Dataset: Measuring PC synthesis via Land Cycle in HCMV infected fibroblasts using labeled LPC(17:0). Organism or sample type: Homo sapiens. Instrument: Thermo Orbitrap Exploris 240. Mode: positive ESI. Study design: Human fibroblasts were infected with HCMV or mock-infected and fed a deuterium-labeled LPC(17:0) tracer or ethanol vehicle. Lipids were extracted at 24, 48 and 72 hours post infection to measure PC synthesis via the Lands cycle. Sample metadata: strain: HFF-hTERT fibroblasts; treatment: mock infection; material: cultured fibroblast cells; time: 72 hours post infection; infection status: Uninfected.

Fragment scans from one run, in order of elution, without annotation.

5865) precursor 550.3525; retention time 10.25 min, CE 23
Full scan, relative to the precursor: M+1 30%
63.851 : 817
70.182 : 809
82.750 : 717
85.584 : 865
98.498 : 672
102.731 : 809
105.553 : 999
209.360 : 923
395.877 : 823

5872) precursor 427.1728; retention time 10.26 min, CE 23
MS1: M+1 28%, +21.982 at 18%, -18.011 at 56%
56.040 : 33
293.971 : 27
366.164 : 24
402.659 : 31
416.420 : 26
420.474 : 27
427.173 : 999

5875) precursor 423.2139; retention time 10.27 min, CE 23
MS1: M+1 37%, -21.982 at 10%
89.060 : 27
133.086 : 20
138.862 : 15
172.948 : 17
183.844 : 15
346.192 : 15
353.193 : 17
423.214 : 999

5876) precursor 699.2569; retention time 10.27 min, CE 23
75.085 : 90
102.128 : 999
239.095 : 192
295.102 : 138
312.371 : 90
330.207 : 104
397.332 : 427
425.363 : 262
453.394 : 258
481.425 : 217
482.429 : 123
509.456 : 703
510.460 : 299
537.488 : 506
538.492 : 176
578.119 : 91
643.589 : 208
657.604 : 211

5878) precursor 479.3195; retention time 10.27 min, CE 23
77.028 : 856
134.974 : 877
217.129 : 999
251.173 : 999
283.100 : 942
346.122 : 942
469.364 : 959

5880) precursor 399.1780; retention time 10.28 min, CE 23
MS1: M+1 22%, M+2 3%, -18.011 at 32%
116.107 : 11
134.117 : 12
381.356 : 12
399.178 : 999

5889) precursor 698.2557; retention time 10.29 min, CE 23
102.128 : 734
136.843 : 121
180.927 : 123
221.084 : 296
225.043 : 152
239.095 : 263
283.305 : 119
295.103 : 402
369.122 : 341
378.208 : 122
397.332 : 466
425.362 : 156
453.394 : 167
461.330 : 116
481.425 : 219
509.456 : 999
537.487 : 409
561.693 : 154

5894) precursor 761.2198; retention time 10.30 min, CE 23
184.073 : 999
239.096 : 68
283.050 : 32
299.062 : 146
300.062 : 83
301.060 : 78
355.071 : 43
356.072 : 51
359.028 : 42
360.030 : 33
416.036 : 34
421.938 : 32
430.088 : 61
431.087 : 95
432.087 : 45
505.106 : 48
506.106 : 80
761.219 : 37

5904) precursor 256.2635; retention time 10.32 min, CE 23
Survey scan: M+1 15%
256.263 : 999

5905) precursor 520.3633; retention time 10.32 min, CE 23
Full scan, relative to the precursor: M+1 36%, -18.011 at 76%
106.113 : 831
178.203 : 801
186.842 : 987
232.935 : 870
269.129 : 999
398.368 : 898
489.991 : 888

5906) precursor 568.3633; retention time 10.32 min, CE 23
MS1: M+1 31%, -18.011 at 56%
76.007 : 836
87.084 : 734
90.928 : 766
252.989 : 999
471.503 : 818
524.505 : 823

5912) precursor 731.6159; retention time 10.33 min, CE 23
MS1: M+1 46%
184.074 : 20
731.616 : 999

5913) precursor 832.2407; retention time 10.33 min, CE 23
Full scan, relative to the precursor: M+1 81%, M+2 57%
169.040 : 52
184.073 : 72
221.085 : 132
225.044 : 98
239.096 : 121
281.052 : 108
299.062 : 281
341.023 : 52
355.070 : 999
359.028 : 79
415.037 : 167
419.839 : 54
429.087 : 133
479.260 : 52
503.109 : 67
577.127 : 56
745.477 : 68
813.282 : 71

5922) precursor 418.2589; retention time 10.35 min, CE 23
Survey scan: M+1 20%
52.070 : 613
67.932 : 617
78.101 : 573
186.185 : 647
190.917 : 600
202.065 : 999
418.258 : 675

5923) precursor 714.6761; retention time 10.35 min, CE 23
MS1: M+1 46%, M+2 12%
224.233 : 832
231.067 : 901
344.163 : 999
505.877 : 908
603.233 : 958

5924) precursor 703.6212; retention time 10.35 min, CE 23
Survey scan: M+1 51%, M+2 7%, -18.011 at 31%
107.899 : 11
176.864 : 10
180.790 : 10
184.074 : 46
192.932 : 12
197.798 : 14
215.845 : 12
323.121 : 11
339.290 : 57
340.294 : 51
364.262 : 13
441.451 : 11
542.813 : 11
565.954 : 12
703.627 : 999

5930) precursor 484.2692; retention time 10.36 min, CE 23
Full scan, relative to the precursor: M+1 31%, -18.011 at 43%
52.052 : 74
98.989 : 79
133.086 : 98
134.167 : 70
209.118 : 78
232.969 : 77
273.241 : 71
327.203 : 97
399.179 : 166
467.358 : 269
484.275 : 999

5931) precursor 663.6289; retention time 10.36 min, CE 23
71.085 : 15
95.086 : 28
97.101 : 16
380.352 : 43
381.355 : 38
495.265 : 127
496.267 : 19
551.328 : 370
552.331 : 58
607.390 : 469
608.394 : 99
663.628 : 999

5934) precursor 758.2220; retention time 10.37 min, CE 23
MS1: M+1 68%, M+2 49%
149.045 : 98
167.056 : 87
184.073 : 254
221.084 : 150
225.043 : 72
239.095 : 159
264.269 : 112
281.051 : 293
295.104 : 70
299.062 : 999
341.019 : 89
355.070 : 350
359.029 : 354
415.037 : 389
429.088 : 570
502.499 : 58
503.107 : 515
758.221 : 74

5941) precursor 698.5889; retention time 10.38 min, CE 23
102.128 : 819
184.839 : 114
221.084 : 490
239.095 : 436
295.103 : 642
299.061 : 132
369.122 : 601
397.331 : 348
425.363 : 215
453.394 : 299
481.424 : 225
509.457 : 999
533.046 : 128
537.488 : 510

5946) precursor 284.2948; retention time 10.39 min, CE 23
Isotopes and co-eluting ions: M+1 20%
284.295 : 999

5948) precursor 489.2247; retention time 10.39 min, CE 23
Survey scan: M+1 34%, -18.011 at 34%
85.933 : 13
127.867 : 12
254.894 : 14
266.156 : 12
377.188 : 24
418.995 : 17
433.249 : 29
439.761 : 14
489.225 : 999

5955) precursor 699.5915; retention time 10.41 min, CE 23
102.128 : 999
134.114 : 258
211.920 : 282
221.085 : 462
295.103 : 478
296.103 : 470
350.133 : 277
356.070 : 249
510.461 : 520
538.492 : 430
643.591 : 376
657.605 : 315

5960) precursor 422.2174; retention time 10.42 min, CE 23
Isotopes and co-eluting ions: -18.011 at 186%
50.912 : 765
102.061 : 937
103.975 : 830
157.906 : 917
237.112 : 853
270.833 : 888
277.314 : 913
290.103 : 940
375.819 : 843
376.910 : 999

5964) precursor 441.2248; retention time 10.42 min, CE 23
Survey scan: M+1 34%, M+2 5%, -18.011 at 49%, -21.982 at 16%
441.191 : 44
441.224 : 999
441.295 : 128

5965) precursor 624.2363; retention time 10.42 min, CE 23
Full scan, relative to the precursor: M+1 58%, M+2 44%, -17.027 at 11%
105.026 : 506
120.871 : 642
124.167 : 726
192.042 : 615
239.095 : 999
264.806 : 614
387.039 : 723
475.252 : 623
483.422 : 685
498.564 : 639

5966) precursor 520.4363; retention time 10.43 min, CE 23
57.896 : 999
59.964 : 872
99.875 : 893
163.108 : 877
365.205 : 948
378.705 : 958

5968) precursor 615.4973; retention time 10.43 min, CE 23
68.084 : 296
102.128 : 397
202.065 : 646
203.098 : 373
397.333 : 398
426.364 : 745
453.392 : 355
454.399 : 900
492.709 : 315
508.991 : 351
615.496 : 999

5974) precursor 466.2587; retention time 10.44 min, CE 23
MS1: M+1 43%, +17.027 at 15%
59.277 : 920
69.385 : 955
85.666 : 868
88.359 : 999
98.797 : 883
127.425 : 884
345.846 : 884
368.727 : 985

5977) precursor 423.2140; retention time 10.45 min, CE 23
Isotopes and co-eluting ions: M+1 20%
69.952 : 14
89.060 : 22
241.817 : 13
258.043 : 13
308.763 : 13
357.327 : 16
364.788 : 15
391.255 : 13
423.214 : 999

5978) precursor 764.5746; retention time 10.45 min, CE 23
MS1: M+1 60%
102.128 : 999
173.035 : 53
179.778 : 54
465.394 : 100
551.331 : 69
558.615 : 63
607.390 : 131
613.550 : 55
663.456 : 303

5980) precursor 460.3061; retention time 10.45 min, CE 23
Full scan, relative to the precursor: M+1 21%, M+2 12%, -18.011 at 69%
80.021 : 999
86.119 : 870
95.039 : 843
149.142 : 841
226.035 : 934
258.764 : 872
409.916 : 859

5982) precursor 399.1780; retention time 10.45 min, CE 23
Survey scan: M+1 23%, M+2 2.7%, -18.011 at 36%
116.107 : 12
134.118 : 17
380.353 : 8
381.357 : 10
399.178 : 999

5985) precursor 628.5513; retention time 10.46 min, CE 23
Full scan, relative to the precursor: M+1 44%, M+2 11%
68.937 : 892
92.014 : 941
126.142 : 873
149.914 : 999
218.208 : 893
310.110 : 880

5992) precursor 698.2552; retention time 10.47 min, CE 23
102.128 : 999
130.837 : 146
210.047 : 150
221.084 : 534
225.043 : 172
225.112 : 166
239.095 : 499
281.051 : 172
295.103 : 397
369.122 : 474
397.331 : 327
425.363 : 231
430.386 : 181
453.393 : 187
481.426 : 316
509.455 : 577
530.355 : 161
537.488 : 399

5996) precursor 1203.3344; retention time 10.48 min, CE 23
149.045 : 214
221.085 : 428
225.043 : 270
239.095 : 417
281.051 : 247
299.062 : 660
300.063 : 131
301.058 : 130
341.019 : 123
355.070 : 999
356.071 : 385
357.068 : 151
359.029 : 328
415.038 : 178
429.088 : 528
430.089 : 241
431.087 : 162
503.106 : 138

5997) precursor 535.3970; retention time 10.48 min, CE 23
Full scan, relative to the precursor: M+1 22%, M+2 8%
124.070 : 16
185.225 : 16
187.927 : 14
281.051 : 20
299.061 : 63
302.922 : 14
327.906 : 14
372.685 : 16
415.037 : 24
503.105 : 23
535.396 : 999

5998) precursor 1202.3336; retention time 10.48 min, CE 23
149.045 : 138
221.084 : 407
225.043 : 231
239.095 : 306
281.050 : 254
285.011 : 54
295.103 : 140
299.062 : 645
341.019 : 99
355.070 : 999
355.096 : 86
359.029 : 310
369.122 : 69
415.036 : 247
429.089 : 655
503.108 : 272

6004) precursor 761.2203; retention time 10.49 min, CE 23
184.073 : 999
185.077 : 46
239.096 : 68
265.016 : 44
299.062 : 211
300.064 : 174
301.061 : 118
356.070 : 71
357.067 : 91
361.025 : 46
416.037 : 49
418.035 : 88
430.092 : 85
431.086 : 54
432.087 : 91
505.107 : 78
506.106 : 137
693.092 : 44

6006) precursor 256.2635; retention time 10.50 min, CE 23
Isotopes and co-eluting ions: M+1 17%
256.263 : 999

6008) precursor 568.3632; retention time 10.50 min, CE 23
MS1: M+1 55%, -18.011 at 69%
107.919 : 763
122.868 : 715
279.797 : 696
364.098 : 759
389.859 : 892
409.776 : 786
456.110 : 772
461.016 : 817
483.272 : 999
497.543 : 745
517.135 : 861

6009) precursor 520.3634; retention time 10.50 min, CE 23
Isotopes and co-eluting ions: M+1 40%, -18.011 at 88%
59.019 : 896
105.019 : 923
257.046 : 981
323.097 : 872
406.286 : 999

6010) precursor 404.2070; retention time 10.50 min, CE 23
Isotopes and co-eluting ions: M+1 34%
75.030 : 880
104.122 : 899
155.119 : 999
163.097 : 869
362.163 : 859

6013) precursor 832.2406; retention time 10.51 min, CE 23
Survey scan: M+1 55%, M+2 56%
129.070 : 53
221.085 : 139
239.095 : 127
256.711 : 55
281.051 : 124
299.062 : 314
355.070 : 999
359.028 : 84
415.036 : 152
429.088 : 186
503.107 : 124
507.052 : 50
579.842 : 52
599.272 : 57

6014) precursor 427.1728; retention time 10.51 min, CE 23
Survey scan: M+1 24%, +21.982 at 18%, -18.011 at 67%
51.958 : 31
109.966 : 32
285.115 : 24
337.863 : 25
427.173 : 999

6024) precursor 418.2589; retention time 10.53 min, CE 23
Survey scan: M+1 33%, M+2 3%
62.078 : 781
156.140 : 842
279.820 : 885
391.882 : 999

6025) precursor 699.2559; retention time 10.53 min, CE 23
102.128 : 999
239.095 : 231
272.865 : 104
284.013 : 116
346.988 : 111
369.124 : 162
397.331 : 324
425.362 : 139
453.396 : 145
470.751 : 124
481.426 : 204
504.653 : 146
509.456 : 382
537.486 : 372
555.166 : 120
643.587 : 156
657.604 : 130
693.062 : 113

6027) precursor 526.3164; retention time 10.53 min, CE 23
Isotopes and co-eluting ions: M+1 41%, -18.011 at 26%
89.060 : 357
119.026 : 321
133.086 : 341
137.075 : 318
155.086 : 350
158.037 : 333
327.202 : 999
354.371 : 294
386.293 : 357
441.225 : 468
481.855 : 328

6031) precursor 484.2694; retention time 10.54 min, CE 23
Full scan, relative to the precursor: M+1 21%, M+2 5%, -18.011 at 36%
85.101 : 96
107.967 : 92
133.086 : 99
138.137 : 71
177.112 : 86
209.118 : 81
399.178 : 248
467.358 : 159
484.275 : 999

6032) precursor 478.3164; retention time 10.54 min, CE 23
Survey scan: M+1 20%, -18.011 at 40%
143.087 : 947
286.013 : 875
300.163 : 953
397.338 : 999

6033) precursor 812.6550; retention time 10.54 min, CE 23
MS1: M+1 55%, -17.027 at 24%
98.102 : 104
102.128 : 208
179.904 : 88
184.074 : 217
199.072 : 84
207.998 : 999
208.790 : 96
326.192 : 107
364.325 : 92
507.132 : 104
605.550 : 189
627.535 : 200
782.068 : 95

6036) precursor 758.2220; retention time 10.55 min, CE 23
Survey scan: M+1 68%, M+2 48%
149.045 : 84
167.056 : 101
184.073 : 305
221.085 : 115
225.043 : 95
239.095 : 216
246.156 : 35
281.051 : 335
295.104 : 86
299.062 : 999
341.019 : 117
355.070 : 502
359.028 : 341
415.036 : 408
429.089 : 610
475.003 : 41
503.107 : 580
758.221 : 73

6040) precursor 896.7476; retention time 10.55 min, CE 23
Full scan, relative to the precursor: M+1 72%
102.128 : 999
215.911 : 108
429.041 : 122
599.506 : 301
666.637 : 134
774.115 : 122
896.742 : 243

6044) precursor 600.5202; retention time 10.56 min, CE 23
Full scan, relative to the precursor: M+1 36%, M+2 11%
88.978 : 618
107.086 : 511
111.993 : 552
133.086 : 999
200.958 : 580
219.213 : 600
353.367 : 582
374.279 : 574
466.799 : 560

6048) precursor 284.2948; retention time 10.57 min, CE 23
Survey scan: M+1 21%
284.295 : 999

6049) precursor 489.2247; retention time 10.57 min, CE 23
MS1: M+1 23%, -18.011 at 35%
238.269 : 12
433.251 : 36
489.225 : 999

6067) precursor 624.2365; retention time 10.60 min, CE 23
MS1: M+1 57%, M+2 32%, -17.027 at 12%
72.908 : 559
155.832 : 573
221.085 : 916
239.094 : 889
246.872 : 585
247.906 : 616
295.104 : 999
357.377 : 565
369.122 : 665
495.086 : 733

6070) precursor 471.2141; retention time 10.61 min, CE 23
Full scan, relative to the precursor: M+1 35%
146.033 : 37
258.174 : 37
333.102 : 39
405.322 : 67
471.214 : 999

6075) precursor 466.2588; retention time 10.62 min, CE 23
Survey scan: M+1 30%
59.088 : 793
260.838 : 864
349.257 : 857
357.810 : 964
388.137 : 999

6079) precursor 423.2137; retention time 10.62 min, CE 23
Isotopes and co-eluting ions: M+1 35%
85.031 : 14
89.060 : 24
113.889 : 18
120.123 : 14
158.139 : 14
340.336 : 17
423.214 : 999
